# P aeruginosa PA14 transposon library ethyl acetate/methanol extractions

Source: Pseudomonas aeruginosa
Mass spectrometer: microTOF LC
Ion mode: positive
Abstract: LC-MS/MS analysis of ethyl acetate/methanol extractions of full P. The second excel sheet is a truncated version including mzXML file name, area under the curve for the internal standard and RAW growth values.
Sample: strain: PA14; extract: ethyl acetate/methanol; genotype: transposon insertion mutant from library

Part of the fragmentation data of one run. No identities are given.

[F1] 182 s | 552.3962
86.101:9 183.152:24 211.145:59 212.147:7 229.157:100 230.156:15 324.225:18 325.230:5 342.233:8 406.188:5

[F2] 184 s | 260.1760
130.066:16 147.067:41 148.072:11 159.071:59 162.058:20 172.080:14 175.064:100 186.088:33 242.156:11 258.152:12

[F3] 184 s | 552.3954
70.069:4 183.152:19 211.143:30 229.156:100 230.165:6 255.169:8 324.231:7 329.346:3 372.157:4 440.273:4

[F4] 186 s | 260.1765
146.061:26 147.072:14 159.068:86 162.058:38 172.076:22 175.066:100 176.069:12 186.092:41 188.069:13 258.153:14

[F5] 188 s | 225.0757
150.043:3 152.053:7 153.045:6 170.060:3 178.030:3 179.061:100 180.064:24 197.077:7 207.056:26 208.060:10

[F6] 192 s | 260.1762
130.066:16 144.046:8 147.071:10 158.063:23 159.070:83 173.090:9 175.064:100 176.070:18 186.088:20 188.073:34

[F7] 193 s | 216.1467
120.047:7 130.066:8 159.069:100 172.077:7 175.069:5 176.074:6 179.064:8

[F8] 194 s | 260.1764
146.064:30 147.071:38 158.059:17 159.069:81 162.059:17 172.077:22 175.065:100 176.066:25 186.087:29 188.068:14

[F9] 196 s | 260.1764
146.062:9 147.069:20 158.060:13 159.070:52 162.052:20 172.076:19 175.064:100 176.067:21 186.091:30 214.124:11

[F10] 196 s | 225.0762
128.050:2 152.049:5 153.042:3 170.061:6 171.057:4 179.062:100 180.063:17 197.074:8 207.056:35 208.059:8

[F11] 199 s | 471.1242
179.064:4 244.171:16 247.050:100 248.054:15 253.056:5 260.163:5 276.167:4 339.133:4 406.674:4 414.332:4

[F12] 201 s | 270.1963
102.093:21 149.099:26 159.066:65 160.065:17 168.080:20 172.073:100 184.081:21 185.091:30 189.095:21 200.083:21

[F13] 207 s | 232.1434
93.061:13 146.058:30 147.063:10 148.070:8 157.079:10 159.068:14 175.065:100 176.067:19 230.114:9 230.180:10

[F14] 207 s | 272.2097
159.068:51 160.073:23 172.079:50 174.067:21 175.063:21 184.076:100 185.087:59 186.063:31 198.091:27 270.184:76

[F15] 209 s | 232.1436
130.066:14 146.056:13 147.070:33 159.072:20 175.065:100 176.075:12 186.057:8 188.071:11 189.095:14 230.153:31

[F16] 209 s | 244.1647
111.087:17 157.082:17 158.068:18 159.066:100 163.144:23 171.066:18 172.079:31 173.077:24 184.079:22 186.062:17

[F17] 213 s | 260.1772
146.061:17 147.070:22 158.062:12 159.071:48 162.058:14 172.075:15 175.064:100 176.071:15 186.092:32 188.072:25

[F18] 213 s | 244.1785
89.035:15 154.066:18 159.070:100 160.068:30 172.075:54 173.082:30 175.067:17 176.066:16 184.079:70 186.083:26

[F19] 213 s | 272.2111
159.072:53 160.074:8 172.074:26 173.085:9 184.077:36 185.083:14 202.098:7 216.997:10 229.162:7 270.187:100

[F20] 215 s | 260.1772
146.065:16 147.069:25 159.069:75 162.055:15 172.078:21 175.064:100 176.071:13 186.093:16 188.073:22 198.093:12

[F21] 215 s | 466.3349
145.101:38 157.103:35 158.082:34 199.142:25 211.150:28 227.148:66 319.245:48 337.256:100 338.260:32 412.282:89

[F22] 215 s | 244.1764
130.071:16 146.062:19 159.070:100 172.076:60 173.079:14 175.063:32 184.079:23 186.057:20 188.081:10 242.150:13

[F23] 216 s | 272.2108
134.058:12 159.071:76 160.080:23 172.077:34 175.058:21 184.075:47 185.083:28 186.091:34 198.094:16 270.188:100

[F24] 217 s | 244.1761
146.062:33 159.069:100 160.076:56 162.057:17 172.079:70 174.059:52 175.058:18 184.075:64 185.082:18 242.156:41

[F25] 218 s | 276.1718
146.064:28 154.161:8 159.069:19 175.064:100 176.066:9 188.070:19 202.083:15 240.186:8 273.205:15 274.183:58

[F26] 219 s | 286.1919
159.068:100 160.078:30 172.075:35 184.080:78 185.078:20 186.062:20 198.089:39 202.080:20 270.184:52 284.191:22

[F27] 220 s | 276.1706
146.054:12 161.075:16 162.067:13 175.062:88 186.090:25 188.064:33 205.008:13 205.109:11 216.097:16 274.182:100

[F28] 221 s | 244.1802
158.066:11 159.071:100 160.073:14 162.057:8 172.076:45 175.062:11 184.074:19 185.078:8 188.079:7 242.154:26

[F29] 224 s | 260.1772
146.061:14 147.071:12 158.062:24 159.070:100 162.055:35 172.076:28 175.065:61 176.070:14 186.092:48 188.074:14

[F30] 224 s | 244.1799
146.064:11 158.059:8 159.070:100 160.073:28 162.055:10 172.075:34 184.078:24 185.085:43 186.058:10 242.156:34
